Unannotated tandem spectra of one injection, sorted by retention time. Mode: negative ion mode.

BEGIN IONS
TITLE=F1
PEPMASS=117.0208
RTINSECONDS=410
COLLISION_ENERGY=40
99.926 100
117.021 14
END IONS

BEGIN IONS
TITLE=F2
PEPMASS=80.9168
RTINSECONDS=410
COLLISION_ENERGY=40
55.374 5
58.651 4
80.917 100
END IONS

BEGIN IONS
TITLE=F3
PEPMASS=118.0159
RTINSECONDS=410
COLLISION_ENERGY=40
66.010 9
74.025 11
90.010 28
100.926 77
118.016 100
END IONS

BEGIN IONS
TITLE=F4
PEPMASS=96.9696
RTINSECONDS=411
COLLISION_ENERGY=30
78.959 100
96.970 65
END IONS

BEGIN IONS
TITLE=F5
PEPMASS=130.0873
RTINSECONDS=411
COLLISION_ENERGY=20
53.936 2
130.087 100
END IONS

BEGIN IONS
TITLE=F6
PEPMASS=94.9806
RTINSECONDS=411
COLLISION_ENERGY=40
51.905 5
76.970 100
79.957 6
94.981 94
END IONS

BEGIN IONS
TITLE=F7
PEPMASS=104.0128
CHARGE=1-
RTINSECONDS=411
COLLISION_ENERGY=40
77.264 6
98.467 6
104.013 100
END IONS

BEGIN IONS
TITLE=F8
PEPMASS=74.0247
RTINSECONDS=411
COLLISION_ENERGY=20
51.583 3
57.230 3
61.938 3
74.025 100
END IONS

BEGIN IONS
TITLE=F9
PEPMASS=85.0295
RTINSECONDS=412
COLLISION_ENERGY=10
57.994 13
85.029 100
END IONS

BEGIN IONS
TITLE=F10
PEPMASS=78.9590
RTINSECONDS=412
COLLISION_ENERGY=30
75.944 3
78.959 100
END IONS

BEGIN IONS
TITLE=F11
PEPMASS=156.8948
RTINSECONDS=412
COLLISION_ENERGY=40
59.014 20
112.923 4
139.893 5
156.895 100
END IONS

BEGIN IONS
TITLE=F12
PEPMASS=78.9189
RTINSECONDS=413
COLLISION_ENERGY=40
54.326 4
78.919 100
END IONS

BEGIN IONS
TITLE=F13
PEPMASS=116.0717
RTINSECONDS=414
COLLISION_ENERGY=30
99.926 92
116.072 100
END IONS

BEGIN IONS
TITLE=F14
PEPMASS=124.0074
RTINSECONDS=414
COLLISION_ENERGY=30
79.957 27
124.007 100
END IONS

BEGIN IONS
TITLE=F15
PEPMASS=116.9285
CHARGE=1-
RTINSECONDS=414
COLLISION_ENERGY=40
66.010 5
74.025 12
90.010 33
100.926 100
END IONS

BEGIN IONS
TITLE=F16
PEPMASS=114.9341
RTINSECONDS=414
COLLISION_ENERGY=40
71.014 32
97.931 23
114.934 100
END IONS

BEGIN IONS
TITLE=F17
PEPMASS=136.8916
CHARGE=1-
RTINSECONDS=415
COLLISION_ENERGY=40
78.959 3
79.958 2
99.926 6
136.892 100
END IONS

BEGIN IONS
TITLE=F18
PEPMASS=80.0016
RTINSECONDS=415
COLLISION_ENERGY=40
55.347 3
80.002 100
END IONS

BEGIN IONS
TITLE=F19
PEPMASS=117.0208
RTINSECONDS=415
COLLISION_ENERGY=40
99.926 100
117.021 14
END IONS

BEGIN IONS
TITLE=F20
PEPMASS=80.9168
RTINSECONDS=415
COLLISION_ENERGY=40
51.015 4
62.920 3
63.143 4
72.543 3
80.917 100
END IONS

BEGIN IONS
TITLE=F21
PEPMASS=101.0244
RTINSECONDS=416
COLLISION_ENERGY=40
100.926 15
100.934 15
100.946 54
101.061 100
END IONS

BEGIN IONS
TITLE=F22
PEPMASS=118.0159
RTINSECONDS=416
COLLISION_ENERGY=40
66.010 7
74.025 11
75.089 4
90.010 35
100.926 100
118.016 100
END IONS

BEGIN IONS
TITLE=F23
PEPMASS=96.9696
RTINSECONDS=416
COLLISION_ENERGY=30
78.959 100
82.058 3
96.970 62
END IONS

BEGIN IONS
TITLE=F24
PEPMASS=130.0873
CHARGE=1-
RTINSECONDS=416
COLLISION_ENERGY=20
61.208 2
73.862 2
91.400 2
95.715 2
130.087 100
END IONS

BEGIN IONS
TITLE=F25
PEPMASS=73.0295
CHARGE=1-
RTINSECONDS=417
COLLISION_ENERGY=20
58.494 100
END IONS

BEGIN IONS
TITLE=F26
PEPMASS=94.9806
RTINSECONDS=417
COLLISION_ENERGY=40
76.970 100
94.981 98
END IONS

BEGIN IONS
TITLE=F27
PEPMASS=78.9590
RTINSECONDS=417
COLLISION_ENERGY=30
53.573 4
56.004 3
78.959 100
END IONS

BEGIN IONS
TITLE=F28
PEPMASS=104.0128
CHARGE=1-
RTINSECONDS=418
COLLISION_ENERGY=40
66.196 6
69.410 6
78.586 6
86.205 7
104.013 100
END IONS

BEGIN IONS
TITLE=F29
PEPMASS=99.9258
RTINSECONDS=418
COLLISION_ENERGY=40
50.030 8
54.531 8
61.894 7
80.544 8
99.926 100
END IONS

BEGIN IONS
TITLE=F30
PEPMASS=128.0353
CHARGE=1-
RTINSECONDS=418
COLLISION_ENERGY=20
65.648 3
128.036 100
END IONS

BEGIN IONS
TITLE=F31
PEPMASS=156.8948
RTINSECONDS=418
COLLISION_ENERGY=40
59.014 28
112.923 6
139.892 8
152.964 3
156.895 100
END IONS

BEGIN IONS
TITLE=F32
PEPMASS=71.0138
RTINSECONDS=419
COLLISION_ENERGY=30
71.014 100
END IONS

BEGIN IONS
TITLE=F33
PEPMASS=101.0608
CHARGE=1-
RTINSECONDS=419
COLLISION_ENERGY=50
56.636 16
101.061 100
END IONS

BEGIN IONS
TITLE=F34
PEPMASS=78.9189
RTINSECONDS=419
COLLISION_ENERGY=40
57.483 4
66.322 4
69.818 4
72.629 4
78.919 100
END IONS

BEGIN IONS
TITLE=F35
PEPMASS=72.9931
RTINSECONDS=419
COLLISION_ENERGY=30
53.734 23
72.993 100
END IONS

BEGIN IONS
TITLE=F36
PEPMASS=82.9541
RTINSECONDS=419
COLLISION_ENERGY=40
81.746 6
82.954 100
83.013 13
83.025 34
END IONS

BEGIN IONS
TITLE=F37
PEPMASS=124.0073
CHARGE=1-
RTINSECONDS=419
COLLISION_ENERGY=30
79.957 33
124.007 100
END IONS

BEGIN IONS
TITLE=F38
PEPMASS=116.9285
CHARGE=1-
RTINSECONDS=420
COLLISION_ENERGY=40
66.010 7
74.025 10
90.010 29
100.926 100
END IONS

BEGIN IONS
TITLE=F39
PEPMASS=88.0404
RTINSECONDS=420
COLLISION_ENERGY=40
60.286 4
88.040 100
END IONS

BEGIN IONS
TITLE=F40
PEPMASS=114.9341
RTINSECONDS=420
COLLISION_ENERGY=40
71.014 26
97.931 23
114.934 100
END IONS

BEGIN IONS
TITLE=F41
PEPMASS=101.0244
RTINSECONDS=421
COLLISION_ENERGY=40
100.926 22
100.946 52
100.954 10
101.061 100
END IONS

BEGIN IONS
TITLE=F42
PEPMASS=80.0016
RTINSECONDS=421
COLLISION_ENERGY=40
53.267 3
62.497 3
80.002 100
END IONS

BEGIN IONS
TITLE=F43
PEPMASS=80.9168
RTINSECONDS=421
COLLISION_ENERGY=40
52.957 4
56.909 4
61.074 4
80.917 100
END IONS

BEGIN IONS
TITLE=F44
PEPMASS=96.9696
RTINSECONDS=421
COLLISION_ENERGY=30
67.929 3
78.959 100
96.970 68
END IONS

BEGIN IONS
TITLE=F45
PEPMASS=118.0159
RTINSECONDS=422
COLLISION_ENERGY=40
66.010 5
71.058 3
74.025 8
76.970 3
90.010 27
100.926 100
118.016 87
END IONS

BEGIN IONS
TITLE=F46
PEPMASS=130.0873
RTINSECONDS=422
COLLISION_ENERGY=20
50.524 3
130.088 100
END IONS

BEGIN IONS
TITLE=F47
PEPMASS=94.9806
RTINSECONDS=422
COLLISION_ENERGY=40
76.970 100
94.981 92
END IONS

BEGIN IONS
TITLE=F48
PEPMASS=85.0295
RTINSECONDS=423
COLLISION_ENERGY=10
57.994 21
85.030 100
END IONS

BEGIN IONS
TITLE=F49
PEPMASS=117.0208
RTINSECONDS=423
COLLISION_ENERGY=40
99.926 100
117.021 12
END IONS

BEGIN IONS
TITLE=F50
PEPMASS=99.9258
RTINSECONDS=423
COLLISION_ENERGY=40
68.332 7
99.926 100
END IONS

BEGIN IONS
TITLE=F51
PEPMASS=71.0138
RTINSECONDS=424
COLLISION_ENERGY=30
69.973 15
71.014 100
END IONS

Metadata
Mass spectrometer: Thermo Orbitrap Exploris 120
Preparation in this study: Colon (25 mg) homogenised in cold 80% methanol, dried, reconstituted; HILIC ( Premier ZHILIC) on Orbitrap Exploris 120, negative ESI, m/z 70-1050, pooled QC runs.
Run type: pooled QC
This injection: material: Colon; chromatography: HILIC; Premier ZHILIC column (2.1 × 100 mm, 1.7 μm)
Title: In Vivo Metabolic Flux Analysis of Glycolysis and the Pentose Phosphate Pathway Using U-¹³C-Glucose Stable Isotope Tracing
